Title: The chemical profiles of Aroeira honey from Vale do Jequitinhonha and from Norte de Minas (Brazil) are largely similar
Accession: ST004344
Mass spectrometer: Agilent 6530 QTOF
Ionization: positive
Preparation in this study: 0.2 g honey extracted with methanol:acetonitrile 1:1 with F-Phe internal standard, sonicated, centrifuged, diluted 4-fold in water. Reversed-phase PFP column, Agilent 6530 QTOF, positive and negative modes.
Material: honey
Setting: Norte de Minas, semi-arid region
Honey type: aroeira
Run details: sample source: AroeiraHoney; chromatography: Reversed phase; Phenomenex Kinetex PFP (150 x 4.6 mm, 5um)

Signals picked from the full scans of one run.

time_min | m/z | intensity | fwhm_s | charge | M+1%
8.89 | 156.034 | 1.6e3 | 3 | - | -
8.89 | 223.003 | 1.5e3 | 7 | - | -
8.89 | 357.113 | 1.4e3 | 3 | - | -
8.89 | 225.110 | 1.3e3 | 4 | - | -
8.89 | 943.990 | 1.1e3 | 5 | - | -
8.89 | 441.298 | 1.1e3 | 6 | - | -
8.89 | 115.931 | 1.0e3 | 10 | - | -
8.89 | 210.985 | 9.6e2 | 6 | - | -
8.91 | 499.144 | 2.5e3 | 5 | - | -
8.91 | 116.070 | 1.1e3 | 7 | - | -
8.91 | 127.073 | 1.1e3 | 7 | - | -
8.91 | 114.067 | 1.0e3 | 11 | - | -
8.91 | 285.124 | 3.1e3 | 4 | 1 | 23
8.91 | 117.060 | 2.2e3 | 6 | - | -
8.91 | 137.106 | 1.5e3 | 4 | - | -
8.91 | 115.054 | 1.4e3 | 5 | - | -
8.91 | 143.072 | 1.3e3 | 3 | - | -
8.91 | 170.072 | 1.2e3 | 3 | - | -
8.91 | 126.947 | 1.1e3 | 5 | - | -
8.92 | 266.141 | 1.7e3 | 4 | - | -
8.93 | 130.066 | 2.2e3 | 4 | - | -
8.93 | 267.122 | 2.1e3 | 5 | - | -
8.93 | 134.944 | 1.0e3 | 3 | - | -
8.94 | 220.134 | 2.5e3 | 5 | - | -
8.94 | 126.969 | 1.4e3 | 15 | - | -
8.94 | 349.099 | 1.2e3 | 3 | - | -
8.95 | 266.138 | 2.7e3 | 4 | - | -
8.95 | 293.099 | 2.2e3 | 4 | - | -
8.96 | 133.066 | 1.1e3 | 7 | - | -
8.96 | 151.076 | 9.6e2 | 9 | - | -
8.96 | 194.118 | 9.2e2 | 8 | - | -
8.96 | 299.105 | 1.6e3 | 4 | - | -
8.96 | 149.060 | 1.5e3 | 6 | - | -
8.96 | 359.126 | 9.8e2 | 6 | - | -
8.96 | 344.232 | 9.6e2 | 3 | - | -
8.97 | 287.110 | 2.7e3 | 13 | - | -
8.97 | 327.203 | 2.5e3 | 4 | - | -
8.97 | 128.050 | 1.4e3 | 4 | - | -
8.97 | 129.053 | 1.1e3 | 2 | - | -
8.97 | 365.152 | 1.0e3 | 6 | - | -
8.98 | 244.942 | 2.0e3 | 56 | - | -
8.98 | 118.066 | 1.7e3 | 6 | - | -
8.98 | 261.132 | 1.5e3 | 4 | - | -
8.98 | 259.120 | 1.0e3 | 8 | - | -
8.99 | 133.928 | 1.6e3 | 13 | - | -
9.00 | 287.114 | 2.3e3 | 6 | - | -
9.00 | 192.138 | 1.2e3 | 5 | - | -
9.00 | 209.085 | 1.2e3 | 3 | - | -
9.00 | 147.102 | 1.1e3 | 5 | - | -
9.00 | 257.126 | 1.0e3 | 6 | - | -
9.01 | 135.117 | 3.0e3 | 4 | - | -
9.01 | 105.071 | 2.1e3 | 6 | - | -
9.01 | 153.128 | 1.8e3 | 4 | - | -
9.02 | 239.127 | 1.7e3 | 4 | - | -
9.02 | 195.156 | 1.6e3 | 4 | - | -
9.02 | 303.107 | 1.6e3 | 4 | - | -
9.02 | 136.114 | 1.1e3 | 12 | - | -
9.02 | 218.119 | 1.5e3 | 11 | - | -
9.02 | 221.118 | 1.1e3 | 4 | - | -
9.02 | 243.942 | 9.1e2 | 23 | - | -
9.03 | 152.982 | 1.0e3 | 12 | - | -
9.04 | 209.115 | 2.9e3 | 5 | - | -
9.04 | 333.145 | 2.7e3 | 7 | - | -
9.04 | 349.094 | 1.2e3 | 6 | - | -
9.05 | 225.109 | 2.0e3 | 6 | - | -
9.05 | 317.121 | 1.9e3 | 6 | - | -
9.05 | 196.087 | 9.2e2 | 4 | - | -
9.06 | 245.136 | 3.0e3 | 11 | - | -
9.06 | 220.132 | 2.6e3 | 4 | - | -
9.07 | 363.163 | 2.4e3 | 5 | - | -
9.07 | 179.072 | 2.0e3 | 5 | - | -
9.07 | 299.102 | 1.6e3 | 5 | - | -
9.07 | 151.036 | 1.0e3 | 5 | - | -
9.07 | 121.099 | 9.8e2 | 7 | - | -
9.08 | 284.106 | 1.5e3 | 3 | - | -
9.08 | 217.106 | 9.2e2 | 4 | - | -
9.09 | 275.147 | 2.9e3 | 5 | - | -
9.10 | 285.124 | 2.9e3 | 4 | - | -
9.10 | 276.158 | 2.0e3 | 4 | - | -
9.10 | 122.056 | 9.5e2 | 17 | - | -
9.11 | 347.124 | 1.7e3 | 17 | - | -
9.11 | 261.132 | 1.2e3 | 6 | - | -
9.11 | 255.270 | 9.7e2 | 2 | - | -
9.12 | 359.129 | 1.5e3 | 6 | - | -
9.12 | 363.110 | 1.0e3 | 13 | - | -
9.13 | 123.099 | 2.1e3 | 29 | - | -
9.13 | 279.160 | 1.6e3 | 12 | - | -
9.13 | 267.121 | 1.3e3 | 6 | - | -
9.13 | 109.029 | 1.2e3 | 11 | - | -
9.13 | 267.062 | 1.0e3 | 8 | - | -
9.13 | 329.174 | 2.0e3 | 9 | - | -
9.13 | 133.929 | 1.6e3 | 10 | - | -
9.13 | 371.167 | 1.2e3 | 3 | - | -
9.13 | 365.109 | 1.0e3 | 7 | - | -
9.13 | 123.081 | 9.5e2 | 4 | - | -
9.13 | 313.120 | 9.2e2 | 5 | - | -
9.14 | 357.118 | 1.5e3 | 6 | - | -
9.14 | 243.941 | 1.1e3 | 5 | - | -
9.14 | 122.970 | 1.1e3 | 29 | - | -
9.14 | 174.054 | 1.1e3 | 5 | - | -
9.14 | 128.070 | 1.0e3 | 3 | - | -
9.15 | 129.101 | 1.6e3 | 12 | - | -
9.15 | 377.141 | 1.4e3 | 8 | - | -
9.15 | 309.125 | 1.4e3 | 14 | - | -
9.16 | 315.157 | 1.8e3 | 10 | - | -
9.16 | 345.153 | 1.2e3 | 7 | - | -
9.16 | 202.086 | 9.7e2 | 4 | - | -
9.16 | 138.965 | 9.6e2 | 28 | - | -
9.17 | 176.985 | 1.6e3 | 4 | - | -
9.17 | 364.166 | 1.1e3 | 8 | - | -
9.18 | 109.065 | 1.4e3 | 4 | - | -
9.18 | 125.027 | 1.1e3 | 6 | - | -
9.18 | 307.077 | 1.1e3 | 4 | - | -
9.18 | 109.102 | 2.3e3 | 5 | - | -
9.19 | 271.067 | 3.2e3 | 4 | - | -
9.19 | 255.092 | 2.9e3 | 6 | - | -
9.19 | 227.096 | 2.6e3 | 4 | - | -
9.19 | 261.037 | 2.1e3 | 3 | - | -
9.19 | 172.102 | 2.1e3 | 3 | - | -
9.19 | 221.101 | 1.2e3 | 5 | - | -
9.19 | 399.261 | 1.2e3 | 4 | - | -
9.19 | 379.148 | 1.2e3 | 7 | - | -
9.19 | 277.096 | 1.1e3 | 5 | - | -
9.19 | 116.932 | 1.1e3 | 5 | - | -
9.20 | 127.007 | 3.7e3 | 3 | - | -
9.20 | 321.032 | 2.7e3 | 4 | - | -
9.20 | 265.071 | 2.7e3 | 4 | - | -
9.20 | 387.171 | 2.4e3 | 4 | - | -
9.20 | 191.077 | 2.3e3 | 3 | - | -
9.20 | 239.114 | 2.3e3 | 4 | 1 | 26
9.20 | 143.001 | 1.9e3 | 4 | - | -
9.20 | 383.299 | 1.9e3 | 4 | - | -
9.20 | 249.093 | 1.8e3 | 5 | - | -
9.20 | 208.122 | 1.8e3 | 2 | - | -
9.20 | 243.025 | 1.7e3 | 6 | - | -
9.20 | 181.107 | 1.6e3 | 5 | - | -
9.20 | 478.233 | 1.6e3 | 3 | - | -
9.20 | 199.118 | 1.4e3 | 3 | - | -
9.20 | 509.171 | 1.3e3 | 3 | - | -
9.20 | 123.117 | 1.2e3 | 23 | - | -
9.20 | 431.209 | 1.1e3 | 3 | - | -
9.20 | 119.086 | 1.1e3 | 15 | - | -
9.20 | 446.797 | 9.7e2 | 36 | - | -
9.21 | 541.223 | 2.4e3 | 4 | 1 | 32
9.21 | 279.047 | 2.1e3 | 4 | - | -
9.21 | 111.081 | 1.9e3 | 6 | - | -
9.21 | 323.030 | 1.9e3 | 4 | - | -
9.21 | 289.077 | 1.5e3 | 4 | - | -
9.21 | 111.011 | 1.5e3 | 7 | - | -
9.21 | 253.052 | 1.5e3 | 6 | - | -
9.21 | 349.184 | 1.4e3 | 11 | - | -
9.21 | 237.082 | 1.3e3 | 2 | - | -
9.21 | 393.126 | 1.3e3 | 3 | - | -
9.21 | 267.066 | 1.2e3 | 5 | - | -
9.21 | 399.256 | 1.2e3 | 4 | - | -
9.21 | 261.128 | 1.1e3 | 4 | - | -
9.21 | 145.123 | 9.5e2 | 8 | - | -
9.22 | 281.048 | 9.7e2 | 8 | - | -
9.23 | 217.107 | 9.7e2 | 6 | - | -
9.23 | 329.172 | 1.9e3 | 6 | - | -
9.23 | 305.156 | 1.2e3 | 3 | - | -
9.24 | 109.068 | 1.2e3 | 6 | - | -
9.25 | 147.055 | 1.8e3 | 6 | - | -
9.25 | 261.044 | 1.4e3 | 3 | - | -
9.25 | 186.150 | 1.2e3 | 3 | - | -
9.25 | 273.185 | 1.1e3 | 6 | - | -
9.25 | 216.124 | 1.1e3 | 7 | - | -
9.26 | 257.102 | 2.3e3 | 4 | - | -
9.26 | 147.058 | 1.8e3 | 5 | - | -
9.26 | 116.929 | 1.2e3 | 6 | - | -
9.26 | 284.114 | 9.7e2 | 6 | - | -
9.27 | 141.038 | 1.4e3 | 15 | - | -
9.27 | 258.148 | 1.2e3 | 4 | - | -
9.28 | 127.075 | 2.4e3 | 5 | - | -
9.28 | 315.157 | 1.9e3 | 10 | - | -
9.28 | 285.124 | 1.8e3 | 4 | - | -
9.28 | 245.081 | 1.2e3 | 5 | - | -
9.29 | 287.104 | 3.3e3 | 4 | - | -
9.29 | 319.172 | 2.9e3 | 5 | - | -
9.29 | 271.086 | 2.1e3 | 5 | - | -
9.29 | 441.802 | 1.5e3 | 34 | - | -
9.29 | 411.164 | 1.5e3 | 7 | - | -
9.29 | 216.981 | 1.1e3 | 18 | - | -
9.29 | 193.142 | 1.0e3 | 5 | - | -
9.29 | 279.162 | 1.0e3 | 4 | - | -
9.29 | 156.079 | 9.6e2 | 20 | - | -
9.29 | 289.163 | 3.4e3 | 6 | 1 | 22
9.29 | 144.067 | 2.7e3 | 4 | - | -
9.29 | 162.113 | 9.5e2 | 4 | - | -
9.30 | 215.081 | 2.1e3 | 4 | - | -
9.30 | 169.076 | 1.3e3 | 7 | - | -
9.31 | 178.086 | 1.0e3 | 5 | - | -
9.32 | 337.092 | 1.0e3 | 5 | - | -
9.32 | 234.149 | 1.0e3 | 13 | - | -
9.32 | 132.103 | 9.6e2 | 4 | - | -
9.33 | 132.082 | 2.0e3 | 9 | - | -
9.33 | 347.120 | 1.7e3 | 9 | - | -
9.33 | 265.139 | 1.1e3 | 8 | - | -
9.34 | 275.141 | 3.2e3 | 8 | 1 | 24
9.34 | 217.100 | 1.5e3 | 6 | - | -
